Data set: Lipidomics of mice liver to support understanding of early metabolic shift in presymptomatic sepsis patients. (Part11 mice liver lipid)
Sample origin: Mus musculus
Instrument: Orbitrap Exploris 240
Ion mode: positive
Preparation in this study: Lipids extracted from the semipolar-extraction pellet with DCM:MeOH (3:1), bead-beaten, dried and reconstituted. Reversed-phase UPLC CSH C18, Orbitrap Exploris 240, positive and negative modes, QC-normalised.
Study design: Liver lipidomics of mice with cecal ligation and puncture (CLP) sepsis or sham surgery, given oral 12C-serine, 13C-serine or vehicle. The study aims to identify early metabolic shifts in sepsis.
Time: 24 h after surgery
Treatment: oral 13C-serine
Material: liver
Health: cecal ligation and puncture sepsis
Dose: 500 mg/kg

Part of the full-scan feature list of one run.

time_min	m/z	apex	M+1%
15.69	796.740	1.9e5	43
15.70	1022.814	2.4e5	94
15.70	779.107	1.4e5	-
15.71	740.676	3.0e5	45
15.71	745.627	1.7e5	-
15.72	952.274	6.6e5	165
15.74	911.712	1.2e5	-
15.75	906.754	2.2e5	67
15.75	792.707	1.7e5	70
15.75	927.683	1.4e5	50
15.75	797.664	1.2e5	67
15.77	1004.856	2.0e5	-
15.77	823.679	2.0e5	-
15.77	989.835	1.6e5	60
15.78	948.799	9.9e5	60
15.78	962.817	8.1e5	68
15.78	961.797	1.4e5	-
15.78	866.780	1.4e5	-
15.79	1017.730	2.6e5	92
15.79	1052.863	1.9e5	82
15.80	899.710	8.6e5	62
15.80	915.684	6.2e5	67
15.80	1001.758	2.5e5	91
15.80	936.802	2.3e5	-
15.80	637.018	2.0e5	84
15.81	996.801	4.8e5	77
15.81	887.789	1.5e5	-
15.82	972.798	1.2e6	55
15.82	975.742	8.2e5	74
15.82	986.817	8.1e5	80
15.82	991.715	8.0e5	70
15.82	900.798	6.4e5	59
15.82	849.694	6.4e5	63
15.82	1026.848	5.4e5	78
15.82	1012.832	2.8e5	81
15.82	643.485	1.5e5	-
15.82	731.034	1.3e5	-
15.83	844.739	1.3e6	53
15.83	865.669	4.0e5	57
15.83	782.577	1.4e5	-
15.83	327.201	1.3e5	-
15.83	1143.370	1.3e5	85
15.84	886.786	2.1e5	-
15.84	874.783	1.9e5	-
15.84	681.845	1.4e5	-
15.85	1277.355	2.7e5	99
15.85	868.740	2.2e5	-
15.85	1276.354	2.0e5	-
15.85	754.692	1.7e5	-
15.86	912.801	9.2e5	59
15.86	989.283	7.8e5	157
15.86	818.723	3.5e5	72
15.86	776.576	2.1e5	-
15.86	724.038	1.6e5	-
15.88	798.264	2.3e5	-
15.88	910.784	1.7e5	-
15.88	882.754	1.6e5	-
15.88	788.478	1.4e5	-
15.89	937.799	4.2e5	-
15.89	452.395	2.3e5	-
15.89	716.524	2.3e5	-
15.89	966.845	2.2e5	-
15.89	701.526	2.2e5	-
15.89	740.220	1.8e5	-
15.89	981.861	1.7e5	-
15.89	790.586	1.6e5	-
15.89	778.916	1.5e5	-
15.89	602.448	1.5e5	-
15.89	695.513	1.2e5	-
15.90	721.553	1.2e6	-
15.90	203.086	5.2e5	-
15.90	470.369	2.2e5	-
15.90	770.707	1.9e5	-
15.90	344.228	1.9e5	-
15.90	382.317	1.6e5	-
15.90	408.368	1.4e5	-
15.90	513.323	1.4e5	-
15.90	499.314	1.3e5	-
15.91	726.642	3.7e5	-
15.91	540.447	2.6e5	-
15.91	723.561	2.2e5	-
15.91	781.582	2.1e5	-
15.91	994.722	2.1e5	-
15.91	587.367	1.7e5	-
15.91	745.546	1.6e5	-
15.91	760.556	1.6e5	-
15.91	684.203	1.5e5	-
15.91	527.435	1.2e5	-
15.92	961.798	4.9e5	-
15.92	782.078	3.3e5	-
15.92	682.181	3.0e5	-
15.92	727.644	3.0e5	-
15.92	840.125	2.6e5	-
15.92	572.437	2.1e5	-
15.92	934.786	1.9e5	-
15.92	665.500	1.9e5	-
15.92	780.710	1.8e5	-
15.92	520.333	1.8e5	-
15.92	660.489	1.6e5	-
15.92	1010.699	1.4e5	-
15.92	406.121	1.2e5	-
15.92	730.534	1.2e5	-
15.93	972.800	6.8e5	98
15.93	811.605	2.2e5	-
15.93	495.428	2.2e5	82
15.93	759.230	2.1e5	112
15.93	1019.732	1.6e5	-
15.93	777.574	1.5e5	-
15.93	839.624	1.5e5	-
15.93	710.519	1.4e5	-
15.93	897.663	1.3e5	-
15.93	243.942	1.3e5	-
15.94	740.555	1.8e5	-
15.94	600.468	1.7e5	-
15.94	304.896	1.6e5	-
15.94	610.184	1.2e5	-
15.95	977.759	2.5e5	-
15.95	731.535	1.6e5	-
15.96	722.559	5.4e5	-
15.96	978.763	2.9e5	-
15.96	741.653	2.1e5	-
15.96	806.722	1.4e5	-
15.97	858.754	3.2e5	72
15.97	914.815	1.7e5	66
15.97	869.147	1.5e5	-
15.97	879.684	1.3e5	-
15.99	863.710	2.1e5	48
16.00	1026.293	4.9e5	199
16.01	1052.864	1.3e5	-
16.01	889.724	1.2e5	89
16.02	996.802	4.0e5	84
16.02	884.769	2.7e5	57
16.02	1017.731	2.5e5	72
16.02	1001.758	2.3e5	73
16.03	1351.373	2.7e5	78
16.03	748.548	1.4e5	-
16.03	908.770	1.3e5	-
16.03	751.558	1.3e5	-
16.04	954.761	6.7e5	27
16.04	1005.867	5.0e5	63
16.04	970.734	5.0e5	50
16.04	1350.370	1.7e5	-
16.04	910.785	1.5e5	-
16.04	721.205	1.2e5	-
16.05	964.833	1.2e6	71
16.05	768.707	5.8e5	42
16.05	824.770	3.9e5	64
16.05	937.798	3.0e5	-
16.05	424.897	1.9e5	-
16.05	992.858	1.5e5	-
16.05	850.784	1.3e5	80
16.06	998.816	2.5e5	99
16.06	900.782	1.6e5	-
16.06	1003.772	1.5e5	67
16.06	1054.877	1.5e5	-
16.06	798.595	1.4e5	-
16.07	934.786	2.8e5	79
16.08	821.742	2.8e5	41
16.08	825.694	2.7e5	57
16.08	939.743	1.8e5	75
16.08	955.712	1.8e5	82
16.08	960.801	1.3e5	65
16.09	794.723	2.4e5	-
16.09	841.668	1.4e5	-
16.09	877.805	1.3e5	-
16.11	851.710	1.2e6	59
16.11	867.684	6.2e5	62
16.11	799.678	1.3e5	-
16.12	1063.803	8.9e5	129
16.12	888.802	5.8e5	47
16.12	1063.303	4.2e5	-
16.12	570.458	3.3e5	-
16.12	772.565	1.5e5	-
16.12	950.874	1.3e5	-
16.13	700.596	2.7e5	-
16.13	759.229	2.1e5	-
16.13	720.874	2.0e5	-
16.13	690.500	1.9e5	-
16.13	748.546	1.9e5	-
16.13	672.411	1.8e5	-
16.13	464.373	1.2e5	-
16.14	978.761	5.2e5	-
16.14	993.732	5.0e5	76
16.14	977.758	4.9e5	-
16.14	1000.831	3.4e5	83
16.14	961.700	2.1e5	-
16.14	704.516	2.1e5	-
16.15	913.797	5.6e5	-
16.15	1028.863	5.5e5	86
16.15	820.738	5.1e5	-
16.15	468.390	2.9e5	-
16.15	1014.848	2.7e5	70
16.15	962.703	2.6e5	63
16.15	988.716	2.3e5	-
16.15	935.683	2.0e5	-
16.15	227.448	1.8e5	-
16.15	445.120	1.4e5	-
16.15	801.588	1.3e5	-
16.15	758.222	1.2e5	-
16.15	564.359	1.2e5	-
16.15	540.411	1.2e5	-
16.16	968.861	4.6e5	53
16.16	752.559	2.8e5	-
16.16	892.542	2.3e5	-
16.16	965.712	2.3e5	-
16.16	983.882	2.3e5	-
16.16	595.371	1.8e5	-
16.16	751.553	1.8e5	-
16.16	643.150	1.7e5	100
16.16	795.727	1.7e5	-
16.16	796.582	1.6e5	-
16.16	1034.678	1.6e5	-
16.16	758.666	1.5e5	64
16.16	483.409	1.4e5	-
16.16	510.400	1.4e5	-
16.16	927.188	1.4e5	-
16.16	672.491	1.3e5	-
16.17	714.618	1.1e6	63
16.17	203.086	3.8e5	-
16.17	723.535	2.4e5	75
16.17	369.351	1.8e5	-
16.17	778.582	1.7e5	-
16.17	811.106	1.6e5	-
16.17	716.520	1.4e5	-
16.17	571.461	1.4e5	-
16.17	776.574	1.3e5	-
16.18	896.770	1.0e6	-
16.18	719.573	2.6e5	-
16.18	543.340	1.7e5	-
16.18	604.790	1.4e5	-
16.19	735.548	5.2e5	-
16.19	782.723	4.4e5	60
16.19	917.700	2.4e5	-
16.19	743.546	1.4e5	-
16.20	976.830	8.5e5	59
16.20	838.785	2.8e5	76
16.20	787.678	2.2e5	64
16.20	963.813	2.1e5	-
16.20	910.785	1.8e5	85
16.20	1424.391	1.4e5	135
16.20	810.752	1.3e5	-
16.22	974.817	1.0e6	76
16.22	990.848	8.2e5	75
16.22	721.579	4.1e5	-
16.22	1016.862	2.0e5	73
16.22	864.800	1.4e5	-
16.23	979.773	5.4e5	65
16.23	995.745	4.9e5	72
16.23	1030.879	4.1e5	86
16.24	1100.812	6.3e5	146
16.24	1100.313	2.7e5	-
16.24	937.289	1.3e5	101
16.25	813.694	1.4e5	40
16.26	860.770	4.2e5	58
16.26	865.725	2.3e5	62
16.26	808.739	1.8e5	-
16.26	881.698	1.5e5	65
16.26	917.836	1.3e5	-
16.28	955.768	8.8e5	55
16.28	971.739	7.0e5	55
16.28	1006.875	6.3e5	58
16.28	993.868	1.8e5	-
16.29	886.785	5.5e5	67
16.29	891.741	3.6e5	67
16.29	907.716	1.8e5	82
16.30	917.755	1.7e5	67
16.32	919.715	1.2e6	65
16.32	912.800	3.0e5	83
16.33	940.832	7.3e5	67
16.34	740.552	2.1e5	-
16.34	791.588	1.5e5	-
16.35	1138.321	9.5e5	89
16.35	870.830	4.0e5	-
16.35	849.721	3.2e5	-
16.35	1137.321	2.3e5	185
16.35	902.742	2.2e5	-
16.35	899.876	2.2e5	79
16.35	695.573	2.1e5	-
16.35	936.802	1.9e5	54
16.35	585.109	1.3e5	73
16.35	927.189	1.2e5	-
16.36	828.792	1.2e6	-
16.36	945.731	1.1e6	66
16.36	981.867	9.4e5	-
16.36	884.855	7.3e5	-
16.36	833.747	6.9e5	-
16.36	856.818	6.0e5	-
16.36	855.814	6.0e5	-
16.36	967.851	4.2e5	-
16.36	913.893	2.2e5	44
16.36	636.479	1.7e5	-
16.36	810.602	1.7e5	-
16.36	643.151	1.4e5	-
16.36	304.896	1.3e5	-
16.36	856.304	1.2e5	-
16.37	801.693	4.2e5	60
16.37	690.618	3.0e5	39
16.37	711.548	2.8e5	63
16.37	974.297	2.0e5	-
16.37	720.538	1.3e5	-
16.37	897.665	1.2e5	-
16.38	796.739	8.7e5	58
16.38	852.801	5.5e5	-
16.38	424.363	2.1e5	-
16.38	817.668	1.6e5	66
16.38	914.346	1.4e5	-
16.38	854.808	1.2e5	-
16.39	822.754	5.2e5	67
16.39	788.577	2.7e5	60
16.39	827.711	2.0e5	-
16.40	853.726	1.2e6	70
16.40	774.565	2.5e5	-
16.40	750.555	2.1e5	-
16.40	710.395	2.1e5	-
16.40	476.306	1.6e5	-
16.40	565.354	1.6e5	-
16.40	898.168	1.4e5	-
16.40	644.494	1.3e5	-
16.40	772.568	1.3e5	-
16.40	654.333	1.2e5	-
16.40	327.201	1.2e5	-
16.41	890.816	5.7e5	76
16.41	915.814	5.5e5	-
16.41	869.699	5.1e5	63
16.41	853.803	3.1e5	-
16.41	964.715	2.6e5	65
16.41	426.342	2.2e5	-
16.41	759.901	1.9e5	-
16.41	779.248	1.9e5	-
16.41	847.619	1.9e5	-
16.41	687.508	1.4e5	-
16.41	382.316	1.4e5	-
16.41	811.603	1.4e5	-
16.41	777.575	1.4e5	-
16.41	450.415	1.2e5	-
16.41	587.366	1.2e5	-
16.42	694.520	2.3e5	54
16.42	331.248	2.0e5	-
16.42	731.537	1.9e5	-
16.42	798.263	1.8e5	-
16.42	521.327	1.4e5	73
16.42	776.575	1.4e5	-
16.42	623.804	1.3e5	-
16.42	701.193	1.2e5	174
16.42	744.453	1.2e5	-
16.42	730.534	1.2e5	-
16.44	968.863	6.3e5	62
16.44	774.690	2.5e5	-
16.44	214.089	1.7e5	-
16.44	681.845	1.4e5	-
16.45	931.773	1.2e6	67
16.45	473.377	1.6e5	-
16.45	396.332	1.5e5	-
16.45	646.474	1.4e5	-
16.46	947.744	8.5e5	66
16.46	1174.832	3.9e5	185
16.47	1174.330	1.6e5	-
16.48	981.789	2.5e5	64
16.49	955.772	4.7e5	66
16.49	971.747	4.0e5	77
16.49	976.833	4.0e5	72
16.49	929.758	2.2e5	61
16.49	997.761	2.2e5	81
16.49	945.730	1.9e5	-
16.49	1032.896	1.9e5	67
16.49	1011.306	1.3e5	117
16.49	979.850	1.3e5	-
16.50	831.684	1.4e5	62
16.52	810.755	5.2e5	57
16.52	815.710	3.2e5	62
16.52	1128.989	1.8e5	89
16.52	841.726	1.2e5	-
16.53	866.818	3.9e5	57
16.53	957.787	2.5e5	63
16.53	1008.893	2.3e5	58
16.53	837.773	1.4e5	-
16.53	867.741	1.3e5	66
16.55	687.548	3.8e5	49
16.55	671.574	3.1e5	48
16.55	862.785	2.1e5	65
16.55	1320.160	1.7e5	89
16.55	666.619	1.6e5	-
16.56	888.801	4.8e5	64
16.56	893.757	3.1e5	60
16.56	944.863	3.1e5	69
16.56	914.814	2.8e5	74
16.56	1211.839	2.7e5	161
16.57	919.773	1.7e5	81
16.57	909.731	1.7e5	72
16.62	947.747	3.6e5	71
16.64	1249.350	4.3e5	100
16.66	1248.850	1.7e5	-
16.66	917.828	1.3e5	-
16.67	918.848	1.2e6	65
16.67	855.741	8.2e5	50
16.67	817.942	1.2e5	95
16.68	824.770	1.2e6	52
16.68	880.832	8.9e5	64
16.68	906.846	8.7e5	52
16.68	829.725	6.5e5	61
